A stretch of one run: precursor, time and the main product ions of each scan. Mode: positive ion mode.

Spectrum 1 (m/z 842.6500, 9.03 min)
184.072 ... 9
573.488 ... 2
701.549 ... 3
784.583 ... 42
793.622 ... 4
825.573 ... 2
825.642 ... 2
842.659 ... 100

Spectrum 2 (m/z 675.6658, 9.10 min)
360.352 ... 16
640.629 ... 100
675.666 ... 15

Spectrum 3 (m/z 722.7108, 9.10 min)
59.062 ... 13
133.084 ... 1
184.073 ... 1
264.264 ... 1
291.230 ... 2
409.330 ... 1
421.326 ... 3
421.351 ... 3
423.349 ... 7
425.364 ... 8
549.495 ... 4
551.310 ... 2
581.542 ... 4
603.538 ... 10
607.548 ... 1
607.578 ... 1
646.667 ... 2
655.628 ... 1
663.418 ... 1
663.461 ... 2
673.642 ... 3
673.666 ... 2
687.685 ... 7
704.714 ... 1
705.490 ... 9
705.631 ... 2
705.658 ... 1
705.722 ... 1
722.714 ... 100

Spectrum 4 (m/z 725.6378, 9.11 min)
59.064 ... 9
310.050 ... 1
413.263 ... 1
430.367 ... 2
552.368 ... 1
609.373 ... 1
609.399 ... 5
664.458 ... 5
664.476 ... 1
665.427 ... 3
665.461 ... 17
665.513 ... 1
690.683 ... 2
708.655 ... 2
725.647 ... 100

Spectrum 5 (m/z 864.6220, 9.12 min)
184.073 ... 8
573.489 ... 10
575.504 ... 8
806.566 ... 100
829.731 ... 15
864.622 ... 49

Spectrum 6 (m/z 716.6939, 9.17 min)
59.062 ... 15
575.502 ... 1
601.517 ... 1
699.596 ... 5
716.691 ... 100

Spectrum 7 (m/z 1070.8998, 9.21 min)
413.266 ... 88
663.452 ... 6
680.621 ... 100
1070.900 ... 100

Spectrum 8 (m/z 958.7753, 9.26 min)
301.141 ... 23
680.620 ... 100
958.774 ... 65

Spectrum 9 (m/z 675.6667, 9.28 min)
360.351 ... 19
640.626 ... 100
675.664 ... 11

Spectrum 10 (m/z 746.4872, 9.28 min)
88.114 ... 2
184.072 ... 45
272.924 ... 7
425.407 ... 5
599.501 ... 5
601.517 ... 58
603.539 ... 7
605.547 ... 38
611.212 ... 4
640.625 ... 3
680.614 ... 4
728.711 ... 3
729.574 ... 3
729.634 ... 3
746.481 ... 100

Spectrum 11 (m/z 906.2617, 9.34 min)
207.032 ... 1
221.084 ... 3
281.050 ... 3
295.103 ... 1
341.017 ... 4
355.070 ... 10
415.035 ... 1
429.088 ... 16
503.107 ... 2
889.232 ... 1
906.259 ... 100

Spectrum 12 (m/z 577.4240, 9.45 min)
149.130 ... 1
197.081 ... 31
237.115 ... 2
495.350 ... 2
545.397 ... 2
559.411 ... 3
577.427 ... 100

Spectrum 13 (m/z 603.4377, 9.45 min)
95.086 ... 1
135.117 ... 1
149.134 ... 1
163.150 ... 1
175.149 ... 1
197.081 ... 23
231.211 ... 1
237.114 ... 2
265.255 ... 1
407.372 ... 1
507.339 ... 1
571.420 ... 3
575.442 ... 1
585.427 ... 3
603.443 ... 100

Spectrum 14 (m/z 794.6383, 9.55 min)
132.138 ... 3
184.073 ... 3
196.096 ... 5
250.144 ... 1
318.207 ... 2
652.539 ... 1
653.547 ... 28
794.636 ... 100

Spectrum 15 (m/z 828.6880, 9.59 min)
211.097 ... 7
531.434 ... 2
533.459 ... 2
557.462 ... 2
573.488 ... 5
623.510 ... 3
645.487 ... 32
769.480 ... 38
811.676 ... 4
828.697 ... 100

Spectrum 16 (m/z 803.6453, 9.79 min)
413.267 ... 100
743.450 ... 6
803.634 ... 54

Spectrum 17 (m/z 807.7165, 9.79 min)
184.073 ... 100
185.076 ... 12
804.985 ... 6
807.719 ... 84

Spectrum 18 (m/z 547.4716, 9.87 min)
89.058 ... 1
95.084 ... 1
177.113 ... 2
187.003 ... 1
237.215 ... 3
336.271 ... 1
530.374 ... 9
545.750 ... 1
547.471 ... 100

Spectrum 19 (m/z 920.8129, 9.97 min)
201.164 ... 4
267.210 ... 4
285.223 ... 5
337.272 ... 10
339.287 ... 8
573.487 ... 18
575.502 ... 45
599.503 ... 60
601.518 ... 100
621.487 ... 38
623.503 ... 52
625.516 ... 12
647.501 ... 15
649.517 ... 12
885.730 ... 5
903.744 ... 64
917.824 ... 5

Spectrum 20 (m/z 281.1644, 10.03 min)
149.022 ... 61
150.026 ... 77
151.027 ... 100
206.089 ... 9
207.091 ... 20
281.162 ... 24

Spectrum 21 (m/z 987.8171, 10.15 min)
59.063 ... 2
575.499 ... 3
625.511 ... 3
853.703 ... 3
902.731 ... 18
905.741 ... 8
927.711 ... 48
929.747 ... 16
987.816 ... 100

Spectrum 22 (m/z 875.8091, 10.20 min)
574.488 ... 24
575.496 ... 61
576.503 ... 100
577.509 ... 99
578.514 ... 87
579.524 ... 16
580.527 ... 13
599.511 ... 5
600.504 ... 29
601.509 ... 68
602.514 ... 73
603.526 ... 31
604.529 ... 32
840.743 ... 9
858.751 ... 85

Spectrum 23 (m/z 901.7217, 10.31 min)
579.524 ... 5
601.518 ... 55
602.521 ... 100
603.533 ... 26
604.537 ... 49
627.525 ... 6
628.529 ... 5
884.772 ... 28

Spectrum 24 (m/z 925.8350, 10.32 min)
295.241 ... 5
313.256 ... 16
314.258 ... 9
339.289 ... 7
575.501 ... 7
576.508 ... 11
577.519 ... 46
578.523 ... 72
601.518 ... 6
602.519 ... 11
603.533 ... 16
604.538 ... 31
625.519 ... 43
626.523 ... 84
627.533 ... 6
628.537 ... 13
651.534 ... 35
652.538 ... 81
890.769 ... 7
908.779 ... 100
922.843 ... 6

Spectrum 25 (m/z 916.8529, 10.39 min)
610.873 ... 5
611.878 ... 59
612.884 ... 100
613.891 ... 57
614.894 ... 6

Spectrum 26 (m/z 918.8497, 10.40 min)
612.886 ... 13
613.891 ... 100
614.896 ... 35

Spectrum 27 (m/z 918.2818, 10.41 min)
611.915 ... 5
612.885 ... 38
613.890 ... 100
614.898 ... 47
615.893 ... 12
915.418 ... 5

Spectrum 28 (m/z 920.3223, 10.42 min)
613.892 ... 50
614.895 ... 94
615.897 ... 100
616.901 ... 9

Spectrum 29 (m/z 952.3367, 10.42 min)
59.063 ... 5
311.225 ... 1
339.293 ... 2
340.286 ... 2
578.506 ... 2
579.511 ... 4
603.516 ... 5
603.539 ... 5
604.540 ... 14
605.533 ... 10
606.532 ... 4
606.561 ... 2
621.297 ... 2
623.504 ... 1
630.531 ... 2
630.558 ... 2
649.509 ... 3
650.513 ... 3
651.540 ... 5
652.546 ... 11
653.540 ... 6
654.551 ... 2
654.576 ... 2
655.573 ... 4
678.546 ... 2
845.533 ... 2
845.567 ... 3
867.706 ... 2
867.760 ... 5
894.776 ... 2
934.767 ... 4
934.822 ... 4
935.765 ... 2
935.802 ... 9
952.334 ... 100

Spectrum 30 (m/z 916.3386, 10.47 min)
610.871 ... 4
611.879 ... 38
612.886 ... 35
613.891 ... 13
614.894 ... 2
916.340 ... 100

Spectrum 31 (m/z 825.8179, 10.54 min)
524.474 ... 4
551.504 ... 57
552.507 ... 100

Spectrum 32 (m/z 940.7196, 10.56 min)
594.558 ... 2
617.547 ... 4
627.531 ... 3
641.554 ... 9
643.564 ... 4
855.740 ... 16
882.757 ... 44
923.803 ... 5
923.842 ... 2
940.718 ... 100

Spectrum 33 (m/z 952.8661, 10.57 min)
295.241 ... 6
313.249 ... 18
339.290 ... 4
341.305 ... 5
577.512 ... 6
603.530 ... 22
605.549 ... 100
625.515 ... 20
631.565 ... 17
651.535 ... 88
653.549 ... 96
655.563 ... 7
679.558 ... 23
917.801 ... 6
935.806 ... 96
949.796 ... 4

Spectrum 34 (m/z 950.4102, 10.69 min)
613.889 ... 14
644.914 ... 2
644.951 ... 2
645.950 ... 32
646.954 ... 3
950.406 ... 100

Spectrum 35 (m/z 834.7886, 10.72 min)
184.072 ... 18
535.508 ... 13
537.519 ... 61
549.492 ... 7
561.521 ... 99
563.534 ... 29
575.504 ... 16
577.515 ... 6
589.554 ... 20
817.759 ... 12
817.797 ... 7
834.791 ... 100

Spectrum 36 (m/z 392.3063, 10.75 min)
149.023 ... 100
150.026 ... 49
167.033 ... 14
168.036 ... 7
279.158 ... 4
280.162 ... 10

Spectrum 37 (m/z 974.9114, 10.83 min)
88.113 ... 7
579.537 ... 8
580.560 ... 8
675.537 ... 3
856.817 ... 3
871.782 ... 4
872.759 ... 8
872.796 ... 6
873.773 ... 63
889.736 ... 6
939.853 ... 6
957.923 ... 3
957.968 ... 3
974.903 ... 100

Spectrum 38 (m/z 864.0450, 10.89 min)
563.536 ... 33
564.542 ... 62
577.521 ... 9
578.520 ... 20
589.555 ... 42
590.558 ... 100
846.794 ... 30

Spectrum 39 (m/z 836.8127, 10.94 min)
184.072 ... 8
537.523 ... 29
551.503 ... 8
563.538 ... 100
565.555 ... 10
577.517 ... 9
591.570 ... 9
651.534 ... 17
819.784 ... 16
836.806 ... 70

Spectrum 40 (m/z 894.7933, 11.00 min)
579.533 ... 51
593.549 ... 7
607.565 ... 100
621.582 ... 6

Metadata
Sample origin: Mus musculus
Genotype: mdx/mTR mutant
Material: tibialis anterior skeletal muscle
Health: muscular dystrophy model
Method: positive mode
Dataset: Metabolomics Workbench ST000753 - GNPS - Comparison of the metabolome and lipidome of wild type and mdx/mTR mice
